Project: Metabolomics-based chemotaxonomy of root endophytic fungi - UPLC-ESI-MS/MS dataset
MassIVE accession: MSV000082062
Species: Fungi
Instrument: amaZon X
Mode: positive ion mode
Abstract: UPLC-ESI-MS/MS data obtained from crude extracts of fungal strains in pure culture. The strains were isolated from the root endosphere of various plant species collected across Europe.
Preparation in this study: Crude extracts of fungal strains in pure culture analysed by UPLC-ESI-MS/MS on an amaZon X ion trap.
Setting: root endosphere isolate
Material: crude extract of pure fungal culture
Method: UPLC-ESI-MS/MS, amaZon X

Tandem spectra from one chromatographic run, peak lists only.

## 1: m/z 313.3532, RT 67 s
103.0449 143
109.0492 999
110.1354 15
110.8937 367
116.9904 167
121.1535 98
122.9693 311
124.8328 86
131.1469 209
136.9606 447
150.9592 211
157.0525 120
165.0530 231
172.0218 162
173.0837 126
187.1494 137
194.9268 85
219.0740 16
230.9595 152
232.9905 198
237.1780 138
238.0216 125
239.0133 449
240.0504 614
250.9906 297
251.9905 463
257.1393 825
275.1142 90
293.1014 135
293.9895 76
294.8031 352
296.1473 699

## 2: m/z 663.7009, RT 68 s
212.8029 11
284.8032 12
300.9592 17
335.9007 26
453.0529 11
495.1363 377
496.0775 100
504.5845 21
526.9645 11
539.9604 27
548.1158 12
551.2311 827
552.2276 328
553.2980 11
577.2407 13
580.7407 28
601.0670 12
607.3148 999
607.9078 25
608.3231 320
609.2008 15
613.1685 10
615.9682 11
617.0532 13
620.3343 13
645.2419 12
646.5219 11
648.4890 19

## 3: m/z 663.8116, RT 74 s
219.9903 13
319.7097 14
331.9890 40
341.2444 17
349.3969 17
370.1472 16
416.8543 12
452.9292 14
453.7096 12
455.0865 15
495.1770 334
496.1005 141
534.5530 14
549.1021 20
551.2195 685
552.2219 323
563.8977 15
573.2402 13
584.8655 30
590.3341 19
599.1794 14
601.3305 10
604.1807 22
606.1155 12
606.4540 17
607.3188 999
608.3086 211
616.0846 19
617.2651 11
618.1921 15
631.1816 27
631.8676 21
643.5912 13
643.9465 16
646.2099 12

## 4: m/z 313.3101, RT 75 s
101.0826 120
108.8636 128
117.0839 530
123.0175 101
134.8484 455
150.9871 51
202.0842 438
219.0220 230
220.9902 267
225.2086 109
239.9347 598
241.2410 342
243.0527 312
253.0532 539
254.9904 999
257.1973 725
292.9591 152
294.9603 489
296.0417 514
297.3654 270

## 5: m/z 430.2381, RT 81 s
161.0842 151
211.9239 246
220.7719 100
224.0288 84
227.9906 149
234.9907 127
241.0526 93
241.2434 177
270.8969 136
280.9592 194
296.7716 128
308.1169 144
309.9678 999
310.9763 404
313.0197 183
329.8655 200
337.8977 190
348.3343 170
361.6506 99
364.3787 99
364.9474 130
365.9743 342
383.7719 160
384.9859 658
400.0226 111
402.9369 205
403.1426 177
404.1589 236
405.2327 436
405.8933 114
407.2064 252
412.0727 797
412.8042 149
413.0555 201
420.6765 194
423.4302 98

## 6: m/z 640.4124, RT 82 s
196.0581 999
214.0304 258
267.9902 246
302.9903 176
307.8706 614
310.0509 587
310.7737 532
334.7092 307
344.9913 238
356.9043 262
366.0034 354
376.6784 242
388.8653 192
414.0215 300
419.1468 431
426.8659 709
470.8665 444
525.7406 237
540.3372 312
543.1779 185
563.1157 148
565.3036 603
570.8033 466
585.1178 242
585.9594 514
598.6810 194
602.1781 431
612.2100 215
616.9588 252
617.2452 350
618.6215 170
618.9019 369
620.4653 158
621.6483 385
622.8650 161
623.9282 412

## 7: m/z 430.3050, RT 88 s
190.8969 59
201.7994 63
220.8341 116
227.0530 135
267.9904 67
268.9593 94
292.9592 78
307.9904 152
309.9902 999
311.0615 76
313.1686 155
337.0508 55
338.0393 221
339.7097 60
345.8967 67
356.1178 78
360.1056 58
366.0406 98
366.8348 55
374.4595 80
382.0874 94
385.0724 287
388.7415 103
397.9363 86
401.9748 139
403.2020 250
403.8596 177
404.0644 68
406.9966 131
408.8344 113
410.0932 108
411.1991 118
411.8026 88
412.1053 248
413.1608 297
425.1180 80

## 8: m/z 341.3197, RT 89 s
109.1262 999
111.0740 25
115.0521 164
116.9274 263
123.1359 31
141.0843 344
172.8656 522
208.9592 473
211.8854 28
215.0205 105
223.1155 404
228.2090 227
249.1467 444
257.2366 38
265.1147 87
266.9270 122
267.1808 433
268.9274 230
285.3033 417
287.7719 408
300.0800 50
304.2500 14
313.9279 410
316.8029 803
320.9072 340
322.8655 81
324.1466 428
327.0219 320

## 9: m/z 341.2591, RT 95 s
101.1108 50
116.8973 350
123.1480 257
124.0844 456
130.9279 180
135.0043 999
137.0215 266
143.0925 233
145.0805 40
163.0639 277
209.1780 400
212.9591 186
228.9271 113
248.9598 628
256.9890 87
264.7411 719
267.0800 87
281.0220 373
285.2117 258
292.8959 181
293.1693 43
296.0118 42
308.9595 603
328.9592 541

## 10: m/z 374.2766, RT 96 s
119.0529 57
123.1136 19
144.0528 12
155.9261 18
163.0844 45
167.0686 50
170.0179 54
175.0656 215
184.0219 75
200.1155 65
205.0843 109
206.1774 31
223.9575 27
227.7406 113
242.0752 29
252.9934 41
266.8967 86
280.1140 17
298.1456 18
299.7706 22
304.0219 71
325.9915 49
329.9597 25
331.0219 69
337.1467 97
343.9277 32
346.0489 384
346.2849 35
347.0987 53
353.9341 130
355.2833 115
356.0372 999
356.9628 222
357.1110 27
358.1159 97

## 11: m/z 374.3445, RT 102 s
143.9587 51
158.9594 179
170.0525 134
173.9904 57
174.9127 201
175.0548 160
177.1703 88
178.0530 90
183.9883 313
185.9614 100
199.9833 106
205.1179 151
212.0465 130
222.9898 96
225.0899 144
230.9905 119
236.0220 60
249.0532 218
250.9899 27
253.0480 12
263.9276 51
271.9860 19
282.0527 70
283.0802 13
288.0232 123
303.0839 102
325.9608 65
335.8657 128
343.9595 60
346.0472 152
346.2299 151
354.1150 39
356.0200 999
357.0430 287
369.0800 23
370.8037 116

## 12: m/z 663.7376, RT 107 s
230.8656 14
333.9912 14
337.9811 21
388.9279 23
394.9624 17
397.9592 15
424.9284 17
450.9870 22
451.9875 21
491.3405 21
495.0938 330
496.0961 159
513.8969 13
549.1733 47
551.2180 999
551.6146 32
551.9149 24
552.2168 242
552.3171 50
558.1583 24
565.2088 13
591.2716 14
607.2562 774
607.4432 149
608.3185 232
608.7346 18
611.7413 15
624.3039 16
627.3658 20
628.1385 14
630.9905 23
631.4305 15
644.1708 24
645.1126 26
647.4296 38
648.8049 16
